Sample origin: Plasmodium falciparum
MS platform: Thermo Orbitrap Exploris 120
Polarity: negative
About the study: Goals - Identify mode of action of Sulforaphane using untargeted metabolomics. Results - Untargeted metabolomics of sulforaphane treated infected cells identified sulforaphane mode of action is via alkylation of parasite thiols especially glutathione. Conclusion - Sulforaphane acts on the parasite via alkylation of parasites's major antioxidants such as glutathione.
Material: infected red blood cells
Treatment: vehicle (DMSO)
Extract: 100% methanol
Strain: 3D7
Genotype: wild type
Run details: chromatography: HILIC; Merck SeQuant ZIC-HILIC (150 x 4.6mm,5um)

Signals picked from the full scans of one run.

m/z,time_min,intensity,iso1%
963.689,12.26,1.6e5,-
865.711,12.26,1.3e5,-
903.709,12.26,1.3e5,-
505.835,12.26,1.3e5,-
952.698,12.26,1.3e5,-
340.859,12.26,1.1e5,-
242.991,12.26,1.1e5,-
1023.668,12.26,1.1e5,-
860.059,12.26,8.7e4,-
194.997,12.26,7.4e4,-
840.045,12.26,6.8e4,-
478.828,12.27,7.0e5,-
358.869,12.27,5.6e5,-
696.764,12.27,5.1e5,-
718.746,12.27,3.8e5,-
527.817,12.27,3.7e5,-
816.723,12.27,3.4e5,-
742.069,12.27,3.4e5,28
587.796,12.27,2.9e5,-
516.826,12.27,2.7e5,-
636.785,12.27,2.6e5,-
467.837,12.27,2.4e5,-
685.773,12.27,2.2e5,-
805.732,12.27,1.8e5,-
745.753,12.27,1.8e5,-
756.744,12.27,1.8e5,-
707.755,12.27,1.6e5,-
854.721,12.27,1.6e5,-
827.714,12.27,1.5e5,-
838.705,12.27,1.5e5,-
936.681,12.27,1.2e5,-
876.703,12.27,1.0e5,-
974.680,12.27,8.7e4,-
598.787,12.29,6.7e5,-
133.014,12.29,6.5e5,-
620.769,12.29,5.4e5,-
740.728,12.29,3.4e5,-
538.808,12.29,2.7e5,-
489.819,12.29,2.4e5,-
549.799,12.29,2.3e5,-
560.790,12.29,2.2e5,-
647.776,12.29,1.9e5,-
669.758,12.29,1.7e5,-
609.778,12.29,1.6e5,-
680.749,12.29,1.6e5,-
658.767,12.29,1.5e5,-
767.735,12.29,1.3e5,-
898.685,12.29,1.2e5,-
860.687,12.29,1.1e5,-
958.663,12.29,1.0e5,-
882.669,12.29,9.8e4,-
232.130,12.29,7.4e4,-
418.848,12.29,7.0e4,-
362.840,12.29,6.7e4,-
500.810,12.30,6.6e5,-
522.792,12.30,6.3e5,-
380.851,12.30,5.0e5,-
642.751,12.30,4.2e5,-
664.733,12.30,3.0e5,-
571.780,12.30,3.0e5,-
762.710,12.30,2.7e5,-
462.813,12.30,2.7e5,-
511.801,12.30,2.3e5,-
451.821,12.30,2.2e5,-
331.863,12.30,1.9e5,-
784.692,12.30,1.8e5,-
391.842,12.30,1.7e5,-
593.762,12.30,1.6e5,-
582.772,12.30,1.5e5,-
440.830,12.30,1.5e5,-
631.760,12.30,1.4e5,-
653.743,12.30,1.4e5,-
691.740,12.30,1.3e5,-
724.717,12.30,1.3e5,-
702.731,12.30,1.3e5,-
773.701,12.30,1.2e5,-
615.744,12.30,1.2e5,-
429.839,12.30,1.0e5,-
795.685,12.30,9.3e4,-
746.696,12.30,9.3e4,-
757.687,12.30,8.5e4,-
402.833,12.32,7.4e5,-
544.774,12.32,6.7e5,-
300.885,12.32,6.5e5,-
424.815,12.32,5.4e5,-
103.004,12.32,5.3e5,-
531.255,12.32,4.3e5,30
123.902,12.32,3.8e5,-
342.853,12.32,2.9e5,-
686.715,12.32,2.8e5,-
566.756,12.32,2.5e5,-
413.824,12.32,2.5e5,-
473.803,12.32,2.5e5,-
406.827,12.32,2.2e5,-
309.506,12.32,2.1e5,-
533.783,12.32,2.0e5,-
495.785,12.32,2.0e5,-
484.795,12.32,1.9e5,-
708.697,12.32,1.7e5,-
395.836,12.32,1.7e5,-
125.900,12.32,1.5e5,-
555.765,12.32,1.4e5,-
626.735,12.32,1.3e5,-
373.841,12.32,1.3e5,-
697.706,12.32,1.2e5,-
806.675,12.32,1.1e5,-
764.051,12.32,1.1e5,-
506.776,12.32,1.0e5,-
570.772,12.32,9.5e4,-
735.707,12.32,9.3e4,-
606.749,12.32,9.0e4,-
537.776,12.32,8.7e4,-
828.657,12.32,8.5e4,-
239.140,12.32,8.2e4,-
559.759,12.32,7.5e4,-
839.647,12.32,7.4e4,-
132.868,12.32,7.1e4,-
519.788,12.32,6.5e4,-
508.797,12.33,4.0e5,-
340.877,12.33,3.7e5,-
530.780,12.33,2.9e5,-
713.474,12.33,2.5e5,43
399.829,12.33,2.4e5,-
198.936,12.33,2.4e5,-
355.853,12.33,2.2e5,-
417.818,12.33,2.2e5,-
362.850,12.33,2.1e5,-
435.806,12.33,1.9e5,-
366.856,12.33,1.8e5,-
344.862,12.33,1.8e5,-
672.720,12.33,1.5e5,-
326.873,12.33,1.5e5,-
477.797,12.33,1.5e5,-
488.788,12.33,1.5e5,-
324.865,12.33,1.4e5,-
322.867,12.33,7.7e4,-
778.685,12.33,7.7e4,-
612.741,12.33,7.6e4,-
501.800,12.33,7.1e4,-
785.682,12.33,7.1e4,-
127.897,12.33,7.1e4,-
472.821,12.35,5.1e5,-
406.849,12.35,4.7e5,-
740.495,12.35,3.6e5,47
388.838,12.35,3.2e5,-
337.864,12.35,2.6e5,-
381.841,12.35,2.6e5,-
494.803,12.35,2.5e5,-
452.812,12.35,2.4e5,-
554.782,12.35,2.0e5,-
636.744,12.35,1.6e5,-
742.708,12.35,1.6e5,-
441.821,12.35,1.4e5,41
459.809,12.35,1.4e5,-
470.800,12.35,1.3e5,-
463.803,12.35,1.2e5,-
572.771,12.35,1.2e5,-
419.826,12.35,1.2e5,-
594.752,12.35,1.2e5,-
583.762,12.35,1.1e5,-
512.813,12.35,1.0e5,-
565.773,12.35,1.0e5,-
512.791,12.35,9.9e4,-
618.755,12.35,9.5e4,-
731.717,12.35,8.8e4,-
622.750,12.35,7.7e4,-
764.691,12.35,7.5e4,-
481.791,12.35,6.5e4,-
370.850,12.37,3.2e5,-
434.823,12.37,2.3e5,-
536.794,12.37,2.3e5,-
423.833,12.37,1.6e5,-
713.727,12.37,1.5e5,-
578.785,12.37,1.5e5,-
154.062,12.37,1.4e5,-
684.750,12.37,1.2e5,-
465.824,12.37,8.3e4,-
892.636,12.37,7.9e4,-
547.785,12.37,7.5e4,-
534.795,12.37,7.4e4,-
587.755,12.37,6.8e4,-
304.901,12.38,4.7e5,-
319.876,12.38,3.6e5,-
518.806,12.38,2.5e5,-
600.768,12.38,2.3e5,-
372.858,12.38,2.2e5,-
695.741,12.38,1.9e5,-
238.929,12.38,1.8e5,-
401.837,12.38,1.8e5,-
728.714,12.38,1.7e5,-
717.723,12.38,9.5e4,-
308.885,12.38,9.4e4,-
516.785,12.38,7.5e4,-
611.758,12.38,6.8e4,-
458.826,12.40,5.7e5,-
330.880,12.40,3.7e5,-
352.862,12.40,3.2e5,-
677.753,12.40,2.6e5,-
706.732,12.40,2.3e5,-
542.809,12.40,2.2e5,-
593.770,12.40,1.7e5,-
688.744,12.40,1.7e5,-
699.735,12.40,1.6e5,-
752.716,12.40,1.3e5,-
940.642,12.40,8.8e4,-
770.705,12.40,8.6e4,-
202.120,12.40,8.5e4,-
381.863,12.40,8.1e4,-
624.770,12.40,6.9e4,-
788.693,12.40,6.3e4,-
405.844,12.41,4.4e5,-
500.818,12.41,3.0e5,-
476.837,12.41,2.7e5,-
834.679,12.41,1.7e5,-
566.052,12.41,1.4e5,-
1024.624,12.41,1.4e5,-
712.746,12.41,1.2e5,-
772.712,12.41,9.0e4,-
805.699,12.41,7.4e4,-
343.879,12.41,6.9e4,-
666.762,12.41,6.8e4,-
725.396,12.41,6.8e4,-
454.820,12.41,6.5e4,-
195.906,12.43,5.1e5,-
659.764,12.43,3.7e5,-
587.030,12.43,3.0e5,20
648.774,12.43,2.3e5,-
617.773,12.43,2.0e5,-
606.782,12.43,1.5e5,-
447.835,12.43,1.5e5,-
635.761,12.43,1.1e5,-
402.995,12.43,1.0e5,-
531.805,12.43,8.0e4,-
434.845,12.43,7.8e4,-
825.372,12.43,7.6e4,-
754.736,12.43,7.2e4,-
706.077,12.43,7.0e4,-
376.865,12.44,7.0e5,-
396.861,12.44,6.6e5,-
564.791,12.44,6.5e5,7
323.883,12.44,3.3e5,-
482.829,12.44,3.3e5,-
723.738,12.44,2.3e5,-
584.787,12.44,2.2e5,-
690.751,12.44,1.9e5,-
604.783,12.44,1.3e5,-
812.041,12.44,1.2e5,-
241.012,12.44,1.0e5,-
575.804,12.44,8.4e4,-
741.398,12.44,8.0e4,141
842.713,12.44,7.4e4,-
710.748,12.44,7.4e4,-
565.048,12.46,7.5e5,-
670.755,12.46,6.9e5,-
555.808,12.46,4.8e5,-
776.720,12.46,3.9e5,-
988.648,12.46,3.5e5,-
429.847,12.46,3.2e5,-
860.701,12.46,2.2e5,-
820.718,12.46,2.2e5,-
882.684,12.46,2.1e5,-
966.666,12.46,1.7e5,-
743.732,12.46,1.6e5,-
863.365,12.46,1.3e5,-
829.702,12.46,1.3e5,-
828.043,12.46,1.2e5,-
935.665,12.46,1.1e5,-
700.087,12.46,9.8e4,-
871.693,12.46,9.2e4,-
841.374,12.46,9.0e4,-
662.274,12.46,8.2e4,-
91.030,12.46,8.1e4,-
282.020,12.46,6.9e4,-
922.677,12.46,6.5e4,-
449.843,12.47,5.1e5,-
588.794,12.47,4.1e5,-
661.772,12.47,4.0e5,-
747.740,12.47,3.6e5,-
608.790,12.47,3.1e5,13
714.754,12.47,2.9e5,-
609.012,12.47,1.4e5,-
722.079,12.47,1.3e5,-
902.679,12.47,1.2e5,-
818.710,12.47,1.1e5,-
969.329,12.47,7.7e4,-
790.050,12.47,7.5e4,-
800.722,12.49,2.8e5,-
822.054,12.49,2.0e5,-
770.731,12.49,1.6e5,-
686.757,12.49,1.4e5,-
735.410,12.49,1.1e5,-
630.994,12.49,7.5e4,-
953.327,12.49,6.8e4,-
597.799,12.49,6.4e4,-
641.776,12.50,5.0e5,-
808.723,12.50,3.0e5,-
751.411,12.50,1.9e5,-
934.008,12.50,1.5e5,-
757.400,12.50,1.4e5,-
876.696,12.50,1.3e5,-
792.722,12.50,1.1e5,-
879.699,12.50,6.8e4,-
1032.647,12.50,6.4e4,-
767.735,12.52,2.7e5,-
853.705,12.52,2.6e5,-
667.438,12.52,1.6e5,-
879.366,12.52,1.5e5,-
928.019,12.52,1.5e5,-
806.052,12.52,1.2e5,-
642.278,12.52,1.1e5,-
672.777,12.52,9.6e4,-
725.758,12.52,9.6e4,-
898.685,12.52,8.1e4,-
1017.982,12.52,7.6e4,-
703.094,12.52,6.8e4,-
694.758,12.53,5.1e5,-
630.785,12.53,2.6e5,-
716.089,12.53,1.3e5,-
963.340,12.53,1.2e5,-
736.749,12.53,1.0e5,-
947.338,12.53,7.7e4,-
801.224,12.53,6.5e4,-
926.682,12.55,1.9e5,-
680.768,12.55,1.8e5,-
702.758,12.55,1.7e5,-
695.260,12.55,1.1e5,59
1012.650,12.55,9.8e4,-
1033.982,12.55,8.7e4,-
723.425,12.55,7.9e4,-
773.402,12.56,2.8e5,-
786.732,12.56,2.3e5,-
906.687,12.56,2.1e5,-
892.697,12.56,1.9e5,-
959.669,12.56,1.8e5,-
844.045,12.56,1.8e5,-
950.009,12.56,1.6e5,-
577.803,12.56,1.5e5,-
71.014,12.56,9.9e4,-
748.242,12.56,6.6e4,-
981.669,12.56,6.5e4,-
738.080,12.58,2.1e5,-
857.376,12.58,1.7e5,-
873.701,12.58,1.4e5,-
1020.652,12.58,1.1e5,-
739.428,12.58,1.0e5,-
125.899,12.58,9.0e4,-
809.058,12.58,8.6e4,-
914.687,12.59,1.9e5,-
93.021,12.59,6.8e4,-
96.977,12.59,6.5e4,-
998.661,12.61,1.2e5,-
928.687,12.61,1.1e5,-
915.022,12.61,9.7e4,-
857.711,12.61,6.4e4,-
115.004,12.62,3.4e5,-
979.669,12.62,1.7e5,-
425.081,12.62,9.2e4,-
275.088,12.62,9.2e4,-
189.052,12.62,6.8e4,-
362.051,12.64,1.5e5,-
228.924,12.64,1.3e5,-
372.141,12.65,2.4e5,-
830.737,12.65,1.1e5,-
99.009,12.65,7.4e4,-
967.430,12.67,6.8e4,-
259.022,12.69,4.0e5,-
985.331,12.69,1.5e5,-
71.013,12.69,1.0e5,-
253.927,12.70,5.6e5,-
171.960,12.70,4.4e5,-
227.948,12.70,3.7e5,-
165.973,12.70,1.7e5,-
505.848,12.70,1.2e5,-
759.761,12.70,1.0e5,96
74.962,12.70,6.9e4,-
661.449,12.72,1.1e5,-
142.982,12.72,9.4e4,-
246.898,12.72,8.2e4,-
305.571,12.73,3.5e5,-
666.781,12.73,2.3e5,-
269.928,12.73,1.7e5,-
507.979,12.73,1.1e5,-
732.760,12.73,8.2e4,-
951.356,12.73,7.9e4,-
758.754,12.75,3.8e5,-
866.716,12.75,2.4e5,-
860.715,12.75,1.3e5,-
316.561,12.75,1.1e5,-
286.891,12.75,9.0e4,-
205.160,12.75,8.3e4,-
706.780,12.75,8.2e4,-
164.978,12.76,9.6e4,-
929.706,12.76,8.7e4,-
93.021,12.76,8.6e4,-
1015.331,12.76,8.4e4,-
134.018,12.76,7.8e4,-
203.987,12.76,7.1e4,-
686.276,12.78,2.9e5,-
810.071,12.78,1.8e5,-
873.713,12.78,1.7e5,-
